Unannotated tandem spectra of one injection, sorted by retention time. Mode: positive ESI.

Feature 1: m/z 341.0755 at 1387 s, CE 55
ions = {81.8836: 800, 107.0951: 902, 139.8535: 936, 165.8281: 999, 228.7774: 913}

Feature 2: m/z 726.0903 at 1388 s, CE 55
ions = {60.7968: 815, 68.4108: 751, 71.4266: 949, 79.8051: 687, 81.4524: 780, 81.5621: 830, 88.6551: 878, 96.2554: 925, 147.2108: 999, 160.5725: 834, 338.7256: 954}

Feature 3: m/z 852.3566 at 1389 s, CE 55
ions = {165.1700: 911, 182.0695: 999, 245.2934: 885, 541.8250: 874, 551.5388: 844, 649.8848: 911, 678.9205: 919}

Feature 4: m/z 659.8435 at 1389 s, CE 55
ions = {193.1204: 869, 240.1632: 852, 298.1075: 903, 353.7601: 754, 453.9370: 999}

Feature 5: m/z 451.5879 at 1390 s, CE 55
ions = {51.1632: 579, 71.1457: 570, 80.5412: 668, 101.3508: 686, 133.2916: 999, 177.9173: 686, 183.2022: 742, 245.2903: 786}

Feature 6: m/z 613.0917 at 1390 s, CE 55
ions = {107.9937: 999, 189.0351: 909, 225.0571: 987, 369.2052: 963}

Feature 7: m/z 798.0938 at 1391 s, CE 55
ions = {71.9052: 699, 345.7079: 999, 355.8394: 906, 483.5882: 886, 586.0720: 966, 718.5164: 941}

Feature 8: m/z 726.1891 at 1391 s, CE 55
ions = {53.9101: 627, 55.0101: 589, 56.9860: 677, 90.1256: 999, 131.0512: 729, 189.7919: 789, 397.7643: 849, 444.7690: 856, 618.9911: 922}

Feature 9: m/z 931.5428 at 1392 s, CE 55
ions = {94.9906: 927, 148.8196: 741, 207.2374: 748, 234.8257: 756, 308.0842: 899, 589.3767: 999, 709.2808: 945, 743.2397: 738, 843.1190: 872}

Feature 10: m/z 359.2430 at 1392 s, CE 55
ions = {62.5970: 803, 62.6384: 688, 87.6006: 835, 103.3881: 802, 119.1958: 736, 147.4362: 854, 148.6743: 796, 290.0606: 999, 311.9480: 929}

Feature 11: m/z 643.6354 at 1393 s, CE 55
ions = {56.6876: 650, 57.4568: 711, 72.3186: 999, 91.7393: 896, 94.8409: 837, 114.1180: 737, 126.3895: 820, 134.7152: 724, 144.4804: 865, 144.9848: 944, 175.0479: 936}

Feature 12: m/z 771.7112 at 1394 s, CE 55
ions = {63.5083: 729, 78.3627: 740, 94.4845: 789, 96.7374: 715, 97.4057: 779, 107.7440: 781, 115.6337: 764, 136.8000: 821, 159.5584: 918, 179.6976: 816, 217.4450: 894, 368.5079: 866, 370.9496: 857, 465.6887: 961, 483.1998: 999}

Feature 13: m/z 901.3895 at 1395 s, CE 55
ions = {307.1033: 895, 369.7452: 841, 391.8335: 952, 634.8466: 951, 762.8166: 918, 768.8692: 905, 896.2946: 999}

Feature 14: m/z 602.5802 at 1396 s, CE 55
ions = {51.2403: 827, 51.2679: 794, 70.0504: 738, 119.4764: 894, 143.6915: 788, 267.3450: 913, 278.7399: 999, 378.5600: 982, 470.7555: 992}

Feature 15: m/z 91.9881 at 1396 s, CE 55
ions = {54.1443: 733, 58.2782: 843, 59.9222: 940, 78.5895: 999, 83.4185: 924, 86.1772: 749}

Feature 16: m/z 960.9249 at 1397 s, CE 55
ions = {173.0574: 999, 276.7193: 948, 484.4502: 974, 614.7441: 961}

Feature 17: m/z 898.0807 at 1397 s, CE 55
ions = {153.8905: 857, 158.0410: 999, 286.1999: 836, 339.0286: 843, 652.5486: 871}

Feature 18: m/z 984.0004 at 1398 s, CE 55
ions = {93.3792: 741, 105.0776: 717, 205.6989: 890, 573.1657: 999, 704.0923: 880}

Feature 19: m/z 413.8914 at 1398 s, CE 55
ions = {100.9728: 999, 217.0156: 820, 283.8630: 835, 353.1257: 819}

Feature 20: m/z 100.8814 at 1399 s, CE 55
ions = {62.6389: 999, 64.7968: 956}

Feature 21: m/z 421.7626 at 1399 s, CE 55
ions = {52.2974: 726, 56.1892: 665, 56.8123: 890, 59.8063: 707, 116.7695: 999, 167.1481: 753, 169.5808: 773, 179.4325: 899, 274.9247: 753}

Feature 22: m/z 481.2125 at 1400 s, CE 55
ions = {59.2072: 701, 59.2130: 725, 98.8265: 843, 107.4840: 999, 273.2499: 998}

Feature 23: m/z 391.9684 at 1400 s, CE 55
ions = {61.4476: 747, 61.7550: 867, 93.8647: 860, 100.5171: 874, 111.9162: 999, 117.4343: 807, 143.5280: 881, 152.1993: 940, 154.6626: 945, 171.6119: 869}

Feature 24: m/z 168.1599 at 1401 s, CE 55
ions = {60.0957: 857, 61.8439: 838, 79.3217: 817, 104.9089: 999, 159.2545: 969}

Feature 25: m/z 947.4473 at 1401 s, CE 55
ions = {195.1374: 875, 200.1636: 885, 251.2082: 868, 257.9288: 780, 266.1911: 920, 395.8997: 840, 410.2169: 999, 436.3978: 819, 477.5109: 819}

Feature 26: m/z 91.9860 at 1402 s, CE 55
ions = {52.0764: 898, 72.5307: 943, 78.4335: 999, 84.6003: 887}

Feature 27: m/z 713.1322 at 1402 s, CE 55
ions = {61.0344: 821, 171.9285: 999, 203.7753: 986, 217.9044: 834, 252.0713: 976, 539.0137: 931, 574.9879: 975}

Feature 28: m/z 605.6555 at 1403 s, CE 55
ions = {51.0397: 666, 146.1849: 946, 367.8781: 823, 447.5070: 999}

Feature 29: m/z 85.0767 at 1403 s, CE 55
ions = {51.9499: 816, 54.9966: 651, 55.0497: 681, 56.9683: 719, 57.0349: 705, 60.8915: 999, 63.0474: 869, 65.0445: 634, 78.0212: 868, 80.0065: 938, 82.0483: 819}

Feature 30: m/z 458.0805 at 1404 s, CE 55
ions = {53.4137: 729, 60.2964: 673, 62.0408: 756, 78.7453: 791, 79.7233: 782, 80.5136: 776, 115.0237: 999, 141.7825: 866, 392.3795: 869}

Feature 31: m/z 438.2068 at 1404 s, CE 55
ions = {77.9990: 740, 153.0740: 750, 343.1880: 827, 382.2395: 916, 402.8390: 999}

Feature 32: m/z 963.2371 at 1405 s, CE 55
ions = {87.0487: 837, 314.0332: 911, 577.5579: 949, 598.3260: 879, 605.8349: 892, 617.3421: 999}

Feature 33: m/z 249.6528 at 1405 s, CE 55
ions = {64.9593: 720, 80.0212: 723, 136.9053: 808, 149.1886: 999, 180.0408: 730}

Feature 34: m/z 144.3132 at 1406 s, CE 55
ions = {51.5873: 817, 55.3237: 769, 63.8287: 840, 75.4465: 999, 84.9201: 950, 93.2210: 966, 130.2367: 919}

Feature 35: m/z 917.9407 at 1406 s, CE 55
ions = {65.0583: 778, 218.2707: 852, 701.0040: 991, 718.8527: 969, 866.1888: 999}

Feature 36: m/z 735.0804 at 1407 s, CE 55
ions = {129.8570: 683, 261.1573: 742, 317.6707: 834, 540.9903: 999}

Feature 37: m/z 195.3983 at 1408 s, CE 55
ions = {53.2538: 707, 58.7383: 733, 74.6292: 888, 90.5221: 957, 92.4808: 888, 94.9171: 826, 121.3472: 999, 136.0690: 894, 158.8127: 924}

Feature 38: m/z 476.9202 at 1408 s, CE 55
ions = {53.3135: 621, 54.8888: 666, 58.9647: 725, 65.4700: 653, 70.7564: 683, 72.8973: 999, 104.9050: 737, 180.3740: 797}

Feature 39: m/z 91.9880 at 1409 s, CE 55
ions = {67.6654: 926, 77.6781: 999}

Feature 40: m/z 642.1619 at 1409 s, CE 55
ions = {75.0597: 695, 89.9575: 703, 211.8863: 758, 248.8234: 763, 488.7064: 999}

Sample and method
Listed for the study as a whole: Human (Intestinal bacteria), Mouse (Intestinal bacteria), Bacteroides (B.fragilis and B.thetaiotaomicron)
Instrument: Thermo Q-Exactive HF
Material: culture medium supernatant
Treatment: 13C-labelled inulin tracer
Method: Fmoc-derivatization-LC-HRMS
Time: 24 h
Data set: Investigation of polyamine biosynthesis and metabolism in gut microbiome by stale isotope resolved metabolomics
